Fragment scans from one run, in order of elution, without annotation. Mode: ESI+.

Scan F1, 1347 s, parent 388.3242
strong (>30%): 70.0902 77.0347 79.0215 82.0919 82.8991 95.9593 113.0462 148.0044 182.2124 182.2211 208.0953 243.9295 255.0083 328.1053

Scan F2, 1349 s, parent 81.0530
strong (>30%): 63.0066 65.9937 81.0528
medium (5-30%): 64.0145
weak (<5%): 64.9859

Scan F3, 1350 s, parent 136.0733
strong (>30%): 136.0759
medium (5-30%): 72.8917 94.0655 103.8714 122.8555

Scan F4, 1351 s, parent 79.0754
strong (>30%): 61.0108 63.9979
medium (5-30%): 62.0187
weak (<5%): 62.9901

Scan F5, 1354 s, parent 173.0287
strong (>30%): 159.0134
medium (5-30%): 130.9821 144.9977 173.0291
weak (<5%): 116.9665 156.9978

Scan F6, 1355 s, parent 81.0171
strong (>30%): 65.9937 81.0172
medium (5-30%): 63.0067 64.0145
weak (<5%): 64.9859

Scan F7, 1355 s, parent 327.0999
strong (>30%): 327.1005
weak (<5%): 89.0599 109.1013

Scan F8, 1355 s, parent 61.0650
strong (>30%): 61.0109 61.0651
medium (5-30%): 61.0844
weak (<5%): 61.0399

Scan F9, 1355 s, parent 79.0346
strong (>30%): 61.0108 63.9979
medium (5-30%): 62.0187
weak (<5%): 62.9901

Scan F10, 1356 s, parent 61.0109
strong (>30%): 61.0109 61.0651
medium (5-30%): 61.0844
weak (<5%): 61.0399

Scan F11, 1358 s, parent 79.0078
strong (>30%): 61.0109 63.9979
medium (5-30%): 62.0187
weak (<5%): 62.9901

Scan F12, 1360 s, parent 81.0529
strong (>30%): 63.0067 65.9937 81.0529
medium (5-30%): 64.0145
weak (<5%): 64.9859

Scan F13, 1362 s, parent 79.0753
strong (>30%): 61.0108 63.9979
medium (5-30%): 62.0187
weak (<5%): 62.9901

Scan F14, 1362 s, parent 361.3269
strong (>30%): 361.3277
medium (5-30%): 56.9875 72.9839 73.0871 82.9342 109.1496 274.0299 323.1609 329.0955

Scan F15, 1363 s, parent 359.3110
strong (>30%): 327.1002
medium (5-30%): 359.3103
weak (<5%): 287.1835 345.1113

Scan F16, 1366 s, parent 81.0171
strong (>30%): 65.9937 81.0171
medium (5-30%): 63.0066 64.0145
weak (<5%): 64.9859

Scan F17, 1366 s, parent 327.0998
strong (>30%): 327.1003
weak (<5%): 57.0701 67.0543 89.0598

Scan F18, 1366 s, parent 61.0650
strong (>30%): 61.0109 61.0650
medium (5-30%): 61.0843
weak (<5%): 61.0399

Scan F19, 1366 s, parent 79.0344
strong (>30%): 61.0108 63.9979
medium (5-30%): 62.0186
weak (<5%): 62.9901

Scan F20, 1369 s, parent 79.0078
strong (>30%): 61.0108 63.9978
medium (5-30%): 62.0186
weak (<5%): 62.9901

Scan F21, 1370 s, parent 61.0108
strong (>30%): 61.0109 61.0650
medium (5-30%): 61.0844
weak (<5%): 61.0399

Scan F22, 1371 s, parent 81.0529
strong (>30%): 63.0066 65.9937 81.0529
medium (5-30%): 64.0145
weak (<5%): 64.9859

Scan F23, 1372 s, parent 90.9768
strong (>30%): 65.0388 70.9301

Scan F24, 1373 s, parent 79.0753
strong (>30%): 61.0109 63.9979
medium (5-30%): 62.0187
weak (<5%): 62.9901

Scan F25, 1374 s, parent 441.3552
strong (>30%): 315.1570 441.3547
medium (5-30%): 171.0056 189.0161

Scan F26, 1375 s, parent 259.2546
strong (>30%): 259.2552
weak (<5%): 58.0655 62.0645 68.0785 76.9087 81.8722 122.9245 129.0184 185.0286 189.8987

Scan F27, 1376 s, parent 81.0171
strong (>30%): 65.9937 81.0172
medium (5-30%): 63.0067 64.0145
weak (<5%): 64.9859

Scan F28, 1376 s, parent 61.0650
strong (>30%): 61.0109 61.0650
medium (5-30%): 61.0844
weak (<5%): 61.0399

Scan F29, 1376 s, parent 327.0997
strong (>30%): 327.1004
weak (<5%): 57.0701 65.0618 67.0542 71.0855 89.0598 103.8942 133.0863 167.1465 214.2162 218.7937 255.1571 298.3125

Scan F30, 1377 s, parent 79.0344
strong (>30%): 61.0109 63.9979
medium (5-30%): 62.0187
weak (<5%): 62.9901

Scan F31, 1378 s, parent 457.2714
strong (>30%): 457.2774
medium (5-30%): 70.0310 120.1334 200.1436 206.0842 249.1146 260.2586 295.8046 321.2167 357.0128 426.8725

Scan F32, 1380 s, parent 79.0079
strong (>30%): 61.0109 63.9979
medium (5-30%): 62.0187
weak (<5%): 62.9901

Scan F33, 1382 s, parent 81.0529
strong (>30%): 63.0067 65.9937 81.0529
medium (5-30%): 64.0145
weak (<5%): 64.9859

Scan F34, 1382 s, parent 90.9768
strong (>30%): 50.2346 51.7553 61.7200 62.2764 62.9821 65.0388

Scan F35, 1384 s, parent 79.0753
strong (>30%): 61.0109 63.9979
medium (5-30%): 62.0187
weak (<5%): 62.9901

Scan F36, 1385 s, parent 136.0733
strong (>30%): 136.0761
medium (5-30%): 75.1048 94.1027 108.0813 111.0959

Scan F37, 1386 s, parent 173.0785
strong (>30%): 159.0135 173.0788
medium (5-30%): 116.9665 130.9821 144.9978 156.9979

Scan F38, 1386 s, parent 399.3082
strong (>30%): 399.3086
weak (<5%): 52.9334 67.0543 89.9203 94.0470 142.9389 177.8204 200.0617 243.1176 266.9893 285.3338 295.1573 296.2955

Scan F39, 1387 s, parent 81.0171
strong (>30%): 65.9937 81.0172
medium (5-30%): 63.0067 64.0145
weak (<5%): 64.9859

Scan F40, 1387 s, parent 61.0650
strong (>30%): 61.0109 61.0651
medium (5-30%): 61.0844
weak (<5%): 61.0399

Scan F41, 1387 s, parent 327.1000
strong (>30%): 327.1000
weak (<5%): 64.9442 67.0544 89.0598 95.1248 111.9295 116.8410 120.9825 140.9149 153.0701 156.8343 186.2199 233.0369 255.1565

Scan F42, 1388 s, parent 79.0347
strong (>30%): 61.0109 63.9979
medium (5-30%): 62.0187
weak (<5%): 62.9901

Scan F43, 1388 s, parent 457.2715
strong (>30%): 457.2780
medium (5-30%): 73.0850 94.9395 200.1436 221.1074 249.1148 263.9037 321.1443 358.0621 369.3888 390.7250 410.7637 440.3324 454.9955

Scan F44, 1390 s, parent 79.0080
strong (>30%): 61.0109 63.9979
medium (5-30%): 62.0187
weak (<5%): 62.9902

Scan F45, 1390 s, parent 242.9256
strong (>30%): 106.9509 207.1692
medium (5-30%): 54.8908

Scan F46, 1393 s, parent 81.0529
strong (>30%): 63.0067 65.9937 81.0529
medium (5-30%): 64.0145
weak (<5%): 64.9859

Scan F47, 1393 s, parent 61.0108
strong (>30%): 61.0109 61.0651
medium (5-30%): 61.0844
weak (<5%): 61.0399

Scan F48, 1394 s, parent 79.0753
strong (>30%): 61.0109 63.9979
medium (5-30%): 62.0187
weak (<5%): 62.9901

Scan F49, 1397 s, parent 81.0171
strong (>30%): 65.9937 81.0172
medium (5-30%): 63.0067 64.0145
weak (<5%): 64.9859

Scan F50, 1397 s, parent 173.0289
strong (>30%): 159.0135
medium (5-30%): 116.9664 130.9821 144.9978 156.9977 173.0292

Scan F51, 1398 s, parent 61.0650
strong (>30%): 61.0109 61.0651
medium (5-30%): 61.0844
weak (<5%): 61.0399

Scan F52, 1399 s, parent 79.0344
strong (>30%): 61.0108 63.9979
medium (5-30%): 62.0187
weak (<5%): 62.9901

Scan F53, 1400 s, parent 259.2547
strong (>30%): 259.2551
weak (<5%): 54.0119 129.0183 189.1261 212.2569

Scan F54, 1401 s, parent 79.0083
strong (>30%): 61.0109 63.9979
medium (5-30%): 62.0187
weak (<5%): 62.9901

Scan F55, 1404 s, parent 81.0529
strong (>30%): 63.0067 65.9937 81.0529
medium (5-30%): 64.0145
weak (<5%): 64.9859

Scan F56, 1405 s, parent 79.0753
strong (>30%): 61.0108 63.9979
medium (5-30%): 62.0186
weak (<5%): 62.9901

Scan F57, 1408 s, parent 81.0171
strong (>30%): 65.9937 81.0172
medium (5-30%): 63.0067
weak (<5%): 64.0145 64.9859

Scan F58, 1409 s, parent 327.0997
strong (>30%): 327.1001
weak (<5%): 57.0481 57.0702 57.9235 59.9455 61.9838 62.9819 67.0545 89.0598 133.0858 199.9873 255.1568

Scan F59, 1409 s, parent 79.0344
strong (>30%): 61.0108 63.9979
medium (5-30%): 62.0187
weak (<5%): 62.9901

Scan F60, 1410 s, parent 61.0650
strong (>30%): 61.0109 61.0650 61.0844
weak (<5%): 61.0399

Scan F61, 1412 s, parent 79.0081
strong (>30%): 61.0109 63.9979
medium (5-30%): 62.0187
weak (<5%): 62.9901

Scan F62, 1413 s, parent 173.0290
strong (>30%): 159.0134
medium (5-30%): 116.9663 130.9821 144.9978 156.9977 173.0291

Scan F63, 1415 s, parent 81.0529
strong (>30%): 63.0066 65.9937 81.0529
medium (5-30%): 64.0145
weak (<5%): 64.9859

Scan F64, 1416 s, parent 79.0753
strong (>30%): 61.0109 63.9979
medium (5-30%): 62.0187
weak (<5%): 62.9901

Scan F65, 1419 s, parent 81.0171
strong (>30%): 65.9937 81.0171
medium (5-30%): 63.0066
weak (<5%): 64.0145 64.9859

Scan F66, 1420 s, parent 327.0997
strong (>30%): 327.1003
weak (<5%): 57.0702 62.9819 67.0545 68.9945 89.0598 133.0861 158.9257 160.9965 211.2202 252.7777 255.1571 295.1673

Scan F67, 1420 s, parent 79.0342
strong (>30%): 61.0108 63.9979
medium (5-30%): 62.0187
weak (<5%): 62.9901

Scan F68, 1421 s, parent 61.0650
strong (>30%): 61.0109 61.0650 61.0844
weak (<5%): 61.0399

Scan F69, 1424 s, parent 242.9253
strong (>30%): 83.0382 106.9508 142.1597
medium (5-30%): 82.9589 163.1347

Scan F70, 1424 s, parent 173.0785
strong (>30%): 159.0134 173.0788
medium (5-30%): 130.9821 144.9976 156.9976
weak (<5%): 116.9663

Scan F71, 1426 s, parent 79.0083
strong (>30%): 61.0109 63.9979
medium (5-30%): 62.0187
weak (<5%): 62.9901

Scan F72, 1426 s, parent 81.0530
strong (>30%): 63.0067 65.9937 81.0529
medium (5-30%): 64.0145
weak (<5%): 64.9859

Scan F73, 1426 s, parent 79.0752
strong (>30%): 61.0108 63.9979
medium (5-30%): 62.0186
weak (<5%): 62.9901

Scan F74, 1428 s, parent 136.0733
strong (>30%): 136.0762
medium (5-30%): 115.8523

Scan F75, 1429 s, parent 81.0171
strong (>30%): 65.9937 81.0171
medium (5-30%): 63.0066 64.0145
weak (<5%): 64.9859

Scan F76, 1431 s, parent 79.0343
strong (>30%): 61.0108 63.9979
medium (5-30%): 62.0187
weak (<5%): 62.9901

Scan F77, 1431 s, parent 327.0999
strong (>30%): 327.1002
weak (<5%): 57.0701 89.0599 97.0394 127.1119 133.0864 196.1744 223.0893 255.1560 305.9935

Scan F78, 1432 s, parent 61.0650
strong (>30%): 61.0109 61.0651 61.0844
weak (<5%): 61.0400

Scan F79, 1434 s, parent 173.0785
strong (>30%): 159.0135 173.0788
medium (5-30%): 130.9821 144.9978
weak (<5%): 116.9664 156.9977

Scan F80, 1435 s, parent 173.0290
strong (>30%): 159.0134
medium (5-30%): 116.9664 130.9821 144.9977 156.9977 173.0291

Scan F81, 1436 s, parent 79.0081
strong (>30%): 61.0109 63.9979
medium (5-30%): 62.0187
weak (<5%): 62.9901

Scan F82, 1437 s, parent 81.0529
strong (>30%): 63.0067 65.9937 81.0529
medium (5-30%): 64.0145
weak (<5%): 64.9859

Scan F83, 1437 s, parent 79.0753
strong (>30%): 61.0109 63.9979
medium (5-30%): 62.0187
weak (<5%): 62.9901

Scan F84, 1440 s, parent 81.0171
strong (>30%): 65.9937 81.0172
medium (5-30%): 63.0067 64.0145
weak (<5%): 64.9859

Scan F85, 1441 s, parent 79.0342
strong (>30%): 61.0109 63.9979
medium (5-30%): 62.0187
weak (<5%): 62.9901

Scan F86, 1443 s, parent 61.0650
strong (>30%): 61.0109 61.0651 61.0844
weak (<5%): 61.0399

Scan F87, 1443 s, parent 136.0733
strong (>30%): 136.0759
medium (5-30%): 116.8397

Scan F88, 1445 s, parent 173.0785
strong (>30%): 159.0134 173.0787
medium (5-30%): 130.9821 144.9977
weak (<5%): 116.9662 156.9975

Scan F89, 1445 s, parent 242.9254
strong (>30%): 106.9508 208.2372
medium (5-30%): 110.0035 140.1427 197.2061

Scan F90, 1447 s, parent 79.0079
strong (>30%): 61.0108 63.9979
medium (5-30%): 62.0186
weak (<5%): 62.9901

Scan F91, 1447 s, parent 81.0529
strong (>30%): 63.0067 65.9937 81.0530
medium (5-30%): 64.0145
weak (<5%): 64.9859

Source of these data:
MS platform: Q Exactive HF
Material: river surface water
Method: LC-HRMS Q Exactive HF, positive mode
Setting: river, Luxembourg monitoring
Extract: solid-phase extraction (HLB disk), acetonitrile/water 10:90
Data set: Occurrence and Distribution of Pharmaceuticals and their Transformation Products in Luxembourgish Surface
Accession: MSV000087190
